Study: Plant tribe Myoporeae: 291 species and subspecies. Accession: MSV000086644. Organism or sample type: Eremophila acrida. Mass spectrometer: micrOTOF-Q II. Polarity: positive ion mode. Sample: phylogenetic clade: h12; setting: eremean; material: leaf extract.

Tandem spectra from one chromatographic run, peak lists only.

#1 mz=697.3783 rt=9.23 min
strong (>40%): m/z 313.1790 331.1888
medium (10-40%): m/z 203.0703 257.1187 275.1298 276.1284 314.1864 332.1939
weak (<10%): m/z 189.0589 215.0717

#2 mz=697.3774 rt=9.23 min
strong (>40%): m/z 331.1879
medium (10-40%): m/z 123.1230 203.0680 257.1132 275.1315 313.1791 332.1928
weak (<10%): m/z 109.1077 285.1561 314.1754

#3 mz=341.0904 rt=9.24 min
strong (>40%): m/z 149.0236
medium (10-40%): m/z 135.0452 150.0278
weak (<10%): m/z 212.1316

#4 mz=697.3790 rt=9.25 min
strong (>40%): m/z 313.1778 331.1895
medium (10-40%): m/z 123.1184 203.0722 275.1231 332.1976
weak (<10%): m/z 201.0534 243.0915 257.1188 314.1851

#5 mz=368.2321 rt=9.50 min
strong (>40%): m/z 213.1263 225.1276 269.1915
medium (10-40%): m/z 171.0797 197.0978 214.1297 239.1436 270.1898 281.1890 299.2002

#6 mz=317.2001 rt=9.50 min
strong (>40%): m/z 171.0820 213.1279 225.1289
medium (10-40%): m/z 109.1024 145.0626 159.0811 185.0937 199.1066 239.1452 281.1862

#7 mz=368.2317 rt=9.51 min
strong (>40%): m/z 213.1303 225.1260 239.1419 269.1904 281.1927
medium (10-40%): m/z 173.0986 197.0953 214.1335 227.1422 299.2022

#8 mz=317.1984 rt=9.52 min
strong (>40%): m/z 171.0816 213.1269 225.1269
medium (10-40%): m/z 133.1001 159.0830 185.0908 187.1134 199.1107 214.1305 239.1446

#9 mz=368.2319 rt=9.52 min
strong (>40%): m/z 213.1292 225.1280 239.1397 269.1913
medium (10-40%): m/z 197.0952 211.1090 226.1306 227.1441 281.1927 282.2029

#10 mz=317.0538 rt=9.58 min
strong (>40%): m/z 213.1317 274.0428 302.0414
medium (10-40%): m/z 93.0678 119.0881 153.0173 225.1279 239.1410 273.0361 303.0676

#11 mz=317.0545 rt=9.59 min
strong (>40%): m/z 302.0416
medium (10-40%): m/z 81.0668 105.0710 153.0172 161.0946 213.1239 257.0476 274.0435 285.0414 303.0397

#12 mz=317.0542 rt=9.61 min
strong (>40%): m/z 302.0404
medium (10-40%): m/z 153.0191 213.1269 274.0454 285.0414 303.0441
weak (<10%): m/z 201.1270 229.0475 257.0442 286.0435

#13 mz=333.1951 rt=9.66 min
strong (>40%): m/z 81.0692 93.0693 211.1116 225.1267 239.1379 253.1568 255.1769 281.1901 285.1873
medium (10-40%): m/z 171.0820

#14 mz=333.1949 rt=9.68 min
strong (>40%): m/z 211.1126 213.1272 225.1299 239.1414 253.1562 255.1751 267.1773 281.1915
medium (10-40%): m/z 171.0812 226.1384

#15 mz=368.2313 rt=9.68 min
strong (>40%): m/z 213.1258 225.1307 255.1733 281.1919 285.1861
medium (10-40%): m/z 171.0779 211.1094 227.1426 282.1920 299.1987

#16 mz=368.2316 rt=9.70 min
strong (>40%): m/z 225.1298 239.1419 281.1912
medium (10-40%): m/z 211.1108 213.1290 227.1402 255.1750 267.1766 268.1800 285.1837

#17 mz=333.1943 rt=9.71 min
strong (>40%): m/z 211.1141 213.1277 225.1271 239.1403 255.1774 281.1913
medium (10-40%): m/z 159.0812 171.0853 212.1161 253.1647

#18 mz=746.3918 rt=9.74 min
strong (>40%): m/z 331.1898 347.1855
medium (10-40%): m/z 271.1329 289.1405 332.1920 348.1897 382.2225
weak (<10%): m/z 275.1366 313.1821 329.1809

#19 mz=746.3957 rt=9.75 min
strong (>40%): m/z 331.1919 347.1837
medium (10-40%): m/z 271.1318 275.1252 289.1450 290.1404 313.1870 332.1899 348.1889 382.2233

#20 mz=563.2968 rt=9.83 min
strong (>40%): m/z 121.0660 365.2347 383.2330 384.2491
medium (10-40%): m/z 91.0528 283.1374

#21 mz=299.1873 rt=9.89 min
strong (>40%): m/z 286.0471
medium (10-40%): m/z 285.0378
weak (<10%): m/z 258.0527 287.0503

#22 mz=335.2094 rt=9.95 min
strong (>40%): m/z 81.0695 93.0693 107.0852 121.1012 135.1172 159.1167 161.1334
medium (10-40%): m/z 105.0698 119.0861 187.1467

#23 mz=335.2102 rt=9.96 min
strong (>40%): m/z 93.0685 107.0861 121.1008 135.1148 159.1153 161.1302
medium (10-40%): m/z 81.0692 95.0856 105.0689 119.0868

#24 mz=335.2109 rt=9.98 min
strong (>40%): m/z 93.0695 107.0863 121.1003 135.1162
medium (10-40%): m/z 81.0690 105.0692 119.0856 131.0869 159.1173 161.1328

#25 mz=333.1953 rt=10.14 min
strong (>40%): m/z 316.0589 317.0597 331.0834
medium (10-40%): m/z 81.0701 93.0712 133.1024 145.1005 301.0361 302.0356 318.0584

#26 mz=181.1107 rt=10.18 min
strong (>40%): m/z 93.0704 95.0849 107.0858 121.0998 135.1186
medium (10-40%): m/z 79.0562 81.0719 91.0542 105.0709 145.1026

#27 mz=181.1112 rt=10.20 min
strong (>40%): m/z 79.0537 91.0531 93.0702 107.0843 121.1005 135.1182
medium (10-40%): m/z 95.0855 105.0694 145.1008 163.1122

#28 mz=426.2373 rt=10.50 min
strong (>40%): m/z 133.1040 159.1182 267.1778 313.1802 331.1891
medium (10-40%): m/z 81.0690 105.0692 213.1235 285.1853 332.1891

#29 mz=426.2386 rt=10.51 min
strong (>40%): m/z 133.1002 159.1171 331.1891
medium (10-40%): m/z 81.0696 119.0860 147.1180 267.1729 285.1831 295.1653 313.1827

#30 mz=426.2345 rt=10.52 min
strong (>40%): m/z 133.1010 159.1180 331.1890
medium (10-40%): m/z 81.0676 93.0705 213.1260 267.1743 285.1885 313.1770 332.1926

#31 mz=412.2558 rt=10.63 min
strong (>40%): m/z 81.0702 93.0702 105.0699 119.0843 133.1022 159.1148 253.1919 299.2009
medium (10-40%): m/z 107.0842 145.1025

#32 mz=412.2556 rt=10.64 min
strong (>40%): m/z 81.0696 93.0698 133.1022 159.1165 299.2021
medium (10-40%): m/z 95.0845 107.0864 119.0845 147.1151 253.1973

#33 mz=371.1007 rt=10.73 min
strong (>40%): m/z 149.0230
medium (10-40%): m/z 135.0461 150.0231 157.0660 173.0635 187.0749 293.0854 323.0981
weak (<10%): m/z 107.0860 201.0619

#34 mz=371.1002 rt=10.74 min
strong (>40%): m/z 149.0244
medium (10-40%): m/z 135.0436 150.0259 151.0390 201.0533 305.0790
weak (<10%): m/z 129.0674 157.0666 219.0672 323.0841

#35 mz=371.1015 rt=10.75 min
strong (>40%): m/z 149.0240
medium (10-40%): m/z 135.0459 150.0284 157.0638 201.0548
weak (<10%): m/z 81.0319 136.0459 151.0398 187.0758 323.0948

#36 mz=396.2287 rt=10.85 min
strong (>40%): m/z 133.1014
medium (10-40%): m/z 81.0701 93.0697 105.0674 119.0867 159.1165 213.1642 301.1798
weak (<10%): m/z 161.1050 283.1655

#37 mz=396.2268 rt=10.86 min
strong (>40%): m/z 133.1022 159.1167
medium (10-40%): m/z 93.0690 105.0705 145.1003 157.1012 283.1661 301.1819
weak (<10%): m/z 81.0709 134.1087

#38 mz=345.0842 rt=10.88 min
strong (>40%): m/z 149.0217 153.0183 215.0706 243.0680 271.0602
medium (10-40%): m/z 107.0506 195.0244 289.0710
weak (<10%): m/z 244.0703 272.0573

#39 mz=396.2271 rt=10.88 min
strong (>40%): m/z 133.1011 159.1174
medium (10-40%): m/z 81.0706 93.0681 105.0703 119.0817 157.1013 283.1696 301.1803 302.1790

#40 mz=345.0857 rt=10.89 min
strong (>40%): m/z 149.0257 153.0176 215.0674 243.0660
medium (10-40%): m/z 195.0338 244.0729 271.0656 289.0657
weak (<10%): m/z 107.0534 272.0610

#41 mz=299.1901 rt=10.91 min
strong (>40%): m/z 239.1436 281.1893
medium (10-40%): m/z 81.0690 133.1034 197.0950 211.1122 225.1300 238.1348 282.1910
weak (<10%): m/z 93.0710

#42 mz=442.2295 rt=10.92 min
strong (>40%): m/z 133.1011 159.1184 331.1920
medium (10-40%): m/z 81.0694 93.0730 267.1773 285.1821 295.1621 313.1795 332.1939

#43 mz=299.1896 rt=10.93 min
strong (>40%): m/z 239.1442 281.1899
medium (10-40%): m/z 197.0996 211.1098 225.1271 238.1329 240.1504 282.1944
weak (<10%): m/z 133.1004 226.1312

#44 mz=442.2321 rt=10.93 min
strong (>40%): m/z 133.1016 159.1183 267.1746 331.1905
medium (10-40%): m/z 81.0694 93.0697 147.1162 285.1819 313.1784 332.1929

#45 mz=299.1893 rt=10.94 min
strong (>40%): m/z 239.1440 281.1899
medium (10-40%): m/z 197.0950 225.1269 238.1349 282.1926
weak (<10%): m/z 183.0811 211.1129 226.1362 240.1452

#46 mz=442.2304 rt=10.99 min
strong (>40%): m/z 133.1011 159.1171 331.1891
medium (10-40%): m/z 81.0671 93.0688 134.1035 213.1255 267.1732 313.1787 332.1953

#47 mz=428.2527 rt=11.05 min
strong (>40%): m/z 81.0687 93.0696 105.0686 119.0869 133.1020 159.1167
medium (10-40%): m/z 107.0875 121.1017 145.1003 299.1947

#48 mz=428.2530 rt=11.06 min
strong (>40%): m/z 81.0701 93.0694 105.0692 107.0851 119.0868 121.0999 133.1026 159.1185 253.1968 299.1967

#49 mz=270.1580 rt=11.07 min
strong (>40%): m/z 105.0706 133.1011
medium (10-40%): m/z 79.0540 93.0700 99.0456 119.0858 134.1070 147.1178 175.1132 193.1237

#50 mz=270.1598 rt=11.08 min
strong (>40%): m/z 99.0435 105.0693 133.1016
medium (10-40%): m/z 93.0704 119.0856 142.0794 147.1178 157.0948 175.1130 193.1232

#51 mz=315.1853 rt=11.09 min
strong (>40%): m/z 81.0691 91.0529 93.0698 119.0840 133.1041
medium (10-40%): m/z 79.0524 105.0722 107.0874 121.0998 145.1004

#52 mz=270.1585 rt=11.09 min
strong (>40%): m/z 99.0428 105.0695 133.1019
medium (10-40%): m/z 79.0549 93.0721 119.0863 147.1166 157.1023 175.1115 193.1227

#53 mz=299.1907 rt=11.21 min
strong (>40%): m/z 225.1281 281.1905
medium (10-40%): m/z 197.0960 199.1067 211.1124 238.1353 239.1425 252.1463 253.1592 282.1988

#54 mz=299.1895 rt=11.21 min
strong (>40%): m/z 225.1275 281.1909
medium (10-40%): m/z 197.0948 211.1126 226.1354 239.1437 252.1546 253.1551 282.1928
weak (<10%): m/z 238.1365

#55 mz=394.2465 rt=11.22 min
strong (>40%): m/z 281.1905
medium (10-40%): m/z 81.0676 213.1242 225.1278 239.1420 253.1583 282.1892 299.2023 300.2014
weak (<10%): m/z 159.1180

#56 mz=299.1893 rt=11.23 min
strong (>40%): m/z 225.1268 281.1898
medium (10-40%): m/z 159.1171 211.1088 226.1339 239.1437 252.1491 253.1664 282.1938
weak (<10%): m/z 197.0968

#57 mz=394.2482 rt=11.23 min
strong (>40%): m/z 225.1270 281.1905 299.2012
medium (10-40%): m/z 211.1071 213.1300 239.1459 282.1916
weak (<10%): m/z 199.1116 253.1499 300.2074

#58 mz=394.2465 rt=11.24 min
strong (>40%): m/z 225.1277 281.1909 299.2008
medium (10-40%): m/z 81.0706 213.1281 239.1427 253.1638 282.1880
weak (<10%): m/z 159.1217 211.1137

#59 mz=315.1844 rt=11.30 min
strong (>40%): m/z 81.0696 93.0699 95.0856 119.0853 121.1015 159.1159 187.1129 215.1426
medium (10-40%): m/z 105.0697 133.1000

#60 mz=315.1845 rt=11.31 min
strong (>40%): m/z 95.0860 159.1151 187.1113 215.1445
medium (10-40%): m/z 67.0532 81.0695 93.0706 105.0705 119.0859 121.1023

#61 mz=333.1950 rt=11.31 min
strong (>40%): m/z 81.0698 93.0711 95.0876 105.0692 107.0854 119.0868 121.1013 133.1012 135.1175 161.1320

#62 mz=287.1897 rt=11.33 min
strong (>40%): m/z 159.1163
medium (10-40%): m/z 95.0857 105.0726 107.0871 109.1009 119.0860 131.0844 133.1004 143.0827 145.1099

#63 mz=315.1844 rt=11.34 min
strong (>40%): m/z 95.0856 187.1129 215.1430
medium (10-40%): m/z 67.0540 81.0693 93.0703 95.0497 105.0697 121.1002 159.1164

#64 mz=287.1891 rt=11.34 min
strong (>40%): m/z 159.1172
medium (10-40%): m/z 81.0692 105.0704 119.0868 145.0997 147.1183 157.1048 160.1239 173.1288 213.1657

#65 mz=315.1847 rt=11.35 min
strong (>40%): m/z 95.0857 187.1121 215.1429
medium (10-40%): m/z 67.0535 93.0697 95.0492 121.0656 121.1012 159.0804 159.1164

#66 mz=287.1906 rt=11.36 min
strong (>40%): m/z 105.0703 159.1155
medium (10-40%): m/z 81.0704 91.0551 95.0832 131.0850 133.1015 145.0997 147.1173 185.1307

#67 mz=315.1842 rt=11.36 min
strong (>40%): m/z 95.0859 187.1125 215.1435
medium (10-40%): m/z 67.0540 81.0695 95.0496 105.0705 119.0856 121.1014 159.1158

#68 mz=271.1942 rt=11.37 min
strong (>40%): m/z 81.0692 95.0851
medium (10-40%): m/z 67.0532 69.0714 93.0693 107.0860 121.0648 123.0846 135.1169 147.0786

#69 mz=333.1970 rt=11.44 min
strong (>40%): m/z 227.1415 269.1890 315.1959
medium (10-40%): m/z 93.0694 107.0858 133.1015 161.1303 199.1109 228.1467 297.1893

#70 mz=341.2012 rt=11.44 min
strong (>40%): m/z 281.1914
medium (10-40%): m/z 239.1447 282.1973 299.2042
weak (<10%): m/z 105.0732 211.1055 225.1316 238.1385 301.2172

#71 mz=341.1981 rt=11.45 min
strong (>40%): m/z 281.1903
medium (10-40%): m/z 239.1442 282.1910
weak (<10%): m/z 238.1360 299.2002

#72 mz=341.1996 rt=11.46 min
strong (>40%): m/z 281.1902
medium (10-40%): m/z 239.1405 282.1924
weak (<10%): m/z 225.1256 238.1367 299.2005 299.2357

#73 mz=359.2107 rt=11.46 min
strong (>40%): m/z 213.1295 225.1285 281.1894
medium (10-40%): m/z 171.0801 226.1302 227.1430 239.1403 269.1917 282.1924 299.1988

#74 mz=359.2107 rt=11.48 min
strong (>40%): m/z 213.1280 225.1263 281.1897
medium (10-40%): m/z 171.0824 185.0982 214.1361 226.1316 239.1463 269.1901 282.1935

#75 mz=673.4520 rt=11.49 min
strong (>40%): m/z 255.2111 301.2164
medium (10-40%): m/z 283.2054 302.2187 319.2232
weak (<10%): m/z 81.0696 163.1461 245.1532 256.2157 273.2239

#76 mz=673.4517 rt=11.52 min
strong (>40%): m/z 255.2115 301.2175
medium (10-40%): m/z 256.2156 273.2198 283.2059 302.2214 319.2251
weak (<10%): m/z 81.0706 161.1299 245.1545

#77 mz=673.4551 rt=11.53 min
strong (>40%): m/z 255.2109 301.2166
medium (10-40%): m/z 256.2134 273.2193 283.2042 302.2195 319.2238
weak (<10%): m/z 81.0696 119.0858 161.1327

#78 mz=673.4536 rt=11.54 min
strong (>40%): m/z 255.2116 301.2157
medium (10-40%): m/z 256.2144 273.2220 283.2068 302.2196 319.2268
weak (<10%): m/z 81.0704 135.1147 161.1324

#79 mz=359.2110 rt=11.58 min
strong (>40%): m/z 225.1278 281.1912
medium (10-40%): m/z 171.0794 173.0919 213.1259 226.1371 239.1421 243.1354 282.1978 299.2018

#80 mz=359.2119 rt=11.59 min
strong (>40%): m/z 281.1891
medium (10-40%): m/z 213.1290 225.1294 239.1429 282.1905
weak (<10%): m/z 191.1068 197.0938 211.1140 252.1429 253.1582

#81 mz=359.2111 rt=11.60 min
strong (>40%): m/z 281.1907
medium (10-40%): m/z 173.0941 191.1036 213.1287 225.1326 239.1422 282.1972 299.2075
weak (<10%): m/z 197.0929 226.1300

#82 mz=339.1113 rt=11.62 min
strong (>40%): m/z 107.0853 119.0857 135.0455 135.1172 137.0599 159.1146 281.1882
medium (10-40%): m/z 93.0717 105.0706 289.0855

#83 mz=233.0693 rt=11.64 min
strong (>40%): m/z 107.0876 115.0540 143.0504 173.0639 185.0614 189.1670
medium (10-40%): m/z 81.0707 117.0698 119.0871 175.0741

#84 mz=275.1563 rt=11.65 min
strong (>40%): m/z 159.1183 257.1573
medium (10-40%): m/z 160.1185 171.0804 173.1016 187.1099 197.0972 229.1575 239.1433 258.1543

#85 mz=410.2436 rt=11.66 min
strong (>40%): m/z 299.2001
medium (10-40%): m/z 239.1447 281.1911 300.2012
weak (<10%): m/z 81.0685 161.1330 197.0996 217.1223 225.1294 300.2489

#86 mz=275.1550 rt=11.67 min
strong (>40%): m/z 159.1163 229.1613 257.1535
medium (10-40%): m/z 159.0796 171.0793 173.0935 185.0965 187.1130 197.0979 258.1560

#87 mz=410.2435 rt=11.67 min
strong (>40%): m/z 299.2006
medium (10-40%): m/z 225.1265 239.1460 281.1876 300.2055
weak (<10%): m/z 95.0853 189.1294 199.1137 217.1221 282.1965

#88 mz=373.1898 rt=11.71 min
strong (>40%): m/z 159.0805 213.1299 257.1187
medium (10-40%): m/z 109.1011 203.0722 239.1059 239.1391 243.1022 258.1214 313.1826

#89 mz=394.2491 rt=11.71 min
strong (>40%): m/z 281.1924
medium (10-40%): m/z 93.0695 159.0804 173.0947 181.0863 213.1247 225.1358 239.1443 282.1978 299.2003

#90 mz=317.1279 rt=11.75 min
strong (>40%): m/z 213.1275 239.1065 257.1192
medium (10-40%): m/z 60.0464 81.0704 95.0834 133.1019 171.0824 185.0931 185.1349

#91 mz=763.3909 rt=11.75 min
strong (>40%): m/z 313.1780 317.1377 373.2001
medium (10-40%): m/z 257.1229 318.1418 355.1930 374.2065
weak (<10%): m/z 203.0731 314.1849 356.1971

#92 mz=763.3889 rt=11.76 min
strong (>40%): m/z 317.1379 373.2030
medium (10-40%): m/z 257.1182 313.1811 318.1407 355.1905 374.1982
weak (<10%): m/z 314.1758 317.2301 356.1963

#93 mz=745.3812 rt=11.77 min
strong (>40%): m/z 317.1395 355.1904 373.2027
medium (10-40%): m/z 257.1151 313.1776 318.1422 356.1993 374.2028
weak (<10%): m/z 295.1694 314.1776

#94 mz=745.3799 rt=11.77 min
strong (>40%): m/z 317.1393 355.1903 373.2018
medium (10-40%): m/z 313.1791 318.1444 374.2061
weak (<10%): m/z 257.1189 295.1654 356.1924

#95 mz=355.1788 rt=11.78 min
strong (>40%): m/z 135.0449 149.0231 267.1730 295.1722
medium (10-40%): m/z 83.0484 136.0486 253.1219 253.1671 280.1423 296.1690

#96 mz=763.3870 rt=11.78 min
strong (>40%): m/z 317.1376 373.2007
medium (10-40%): m/z 257.1140 313.1754 318.1404 355.1916 374.2010
weak (<10%): m/z 295.1790 314.1830 333.2094

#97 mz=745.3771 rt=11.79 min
strong (>40%): m/z 317.1375 373.2021
medium (10-40%): m/z 313.1775 318.1419 355.1905 374.2029
weak (<10%): m/z 257.1202 295.1677 356.1925

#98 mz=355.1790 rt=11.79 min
strong (>40%): m/z 135.0443 149.0254 295.1726
medium (10-40%): m/z 83.0505 136.0471 150.0258 211.1167 267.1765 296.1758 313.1826

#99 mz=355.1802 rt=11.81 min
strong (>40%): m/z 135.0430 295.1715
medium (10-40%): m/z 83.0488 93.0742 136.0480 149.0252 296.1690
weak (<10%): m/z 150.0369 253.1347 267.1718

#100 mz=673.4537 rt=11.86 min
strong (>40%): m/z 255.2109 301.2166
medium (10-40%): m/z 161.1328 256.2164 283.2043 302.2192 319.2295
weak (<10%): m/z 81.0704 199.1489 207.1405

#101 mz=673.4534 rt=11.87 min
strong (>40%): m/z 255.2108 301.2166
medium (10-40%): m/z 161.1310 283.2064 302.2191 319.2276
weak (<10%): m/z 81.0693 121.1022 163.1476 245.1547

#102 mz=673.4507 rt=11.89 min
strong (>40%): m/z 255.2090 301.2164
medium (10-40%): m/z 161.1330 283.2048 302.2212 319.2259
weak (<10%): m/z 95.0845 109.1019 121.0993 149.1310

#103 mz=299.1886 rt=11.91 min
strong (>40%): m/z 81.0697 93.0704 95.0855 105.0692 107.0848 119.0856 121.1016 159.1166 161.1314 255.2108

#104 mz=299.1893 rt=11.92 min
strong (>40%): m/z 81.0698 93.0696 95.0856 105.0700 107.0864 119.0855 121.1020 159.1169 161.1329 255.2086

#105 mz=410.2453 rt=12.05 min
strong (>40%): m/z 225.1251 281.1865
medium (10-40%): m/z 199.1136 211.1129 213.1282 239.1451 269.1874 282.1931 299.1968 341.2055

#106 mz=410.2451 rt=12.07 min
strong (>40%): m/z 225.1270 281.1893
medium (10-40%): m/z 197.0954 213.1304 214.1279 239.1426 240.1462 269.1915 282.1898 299.2017

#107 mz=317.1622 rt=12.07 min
strong (>40%): m/z 211.1125 229.1576 239.1423 257.1520
medium (10-40%): m/z 81.0690 95.0841 173.0974 187.1123 197.0975 227.1435

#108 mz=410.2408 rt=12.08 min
strong (>40%): m/z 225.1281 281.1912
medium (10-40%): m/z 171.0797 213.1260 226.1306 239.1427 269.1931 282.1928 299.2038 341.2092

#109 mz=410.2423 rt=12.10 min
strong (>40%): m/z 225.1301 281.1893
medium (10-40%): m/z 81.0710 159.1180 213.1289 226.1291 239.1437 269.1920 282.1904 299.2034

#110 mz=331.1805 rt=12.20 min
strong (>40%): m/z 213.1263 257.1178 275.1283
medium (10-40%): m/z 171.0831 211.1153 215.0681 227.1433 239.1078 240.1130 258.1201

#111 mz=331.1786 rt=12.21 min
strong (>40%): m/z 213.1273 239.1070 257.1185 275.1275
medium (10-40%): m/z 157.0664 171.0814 185.1000 215.0697 258.1210
weak (<10%): m/z 253.1230

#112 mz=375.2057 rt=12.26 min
strong (>40%): m/z 211.1111 281.1889
medium (10-40%): m/z 213.1263 225.1277 240.1497 253.1568 255.1731 257.1185 282.1918 298.1948

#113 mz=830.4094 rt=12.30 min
strong (>40%): m/z 271.1337 373.1974 389.1961 424.2319
medium (10-40%): m/z 257.1151 272.1355 313.1764 317.1364 374.2117 390.1981

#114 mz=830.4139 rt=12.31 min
strong (>40%): m/z 271.1328 373.2003 389.1967
medium (10-40%): m/z 97.0636 313.1776 317.1374 374.2068 390.1981 424.2321 425.2329

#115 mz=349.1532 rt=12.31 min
strong (>40%): m/z 227.1421 271.1315
medium (10-40%): m/z 171.0819 185.0952 191.0683 203.0696 215.0683 228.1489 253.1210 272.1360

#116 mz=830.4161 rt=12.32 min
strong (>40%): m/z 271.1307 373.2008 389.1956
medium (10-40%): m/z 97.0645 257.1137 272.1331 317.1391 374.2005 390.2007 424.2319

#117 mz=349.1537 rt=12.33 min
strong (>40%): m/z 227.1434 271.1333
medium (10-40%): m/z 171.0806 185.0953 191.0699 203.0690 215.0699 228.1473 229.0913 253.1224

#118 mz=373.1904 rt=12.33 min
strong (>40%): m/z 213.1301 239.1052 257.1155
medium (10-40%): m/z 109.1010 123.1162 159.0834 201.0546 203.0701 243.1010 258.1195
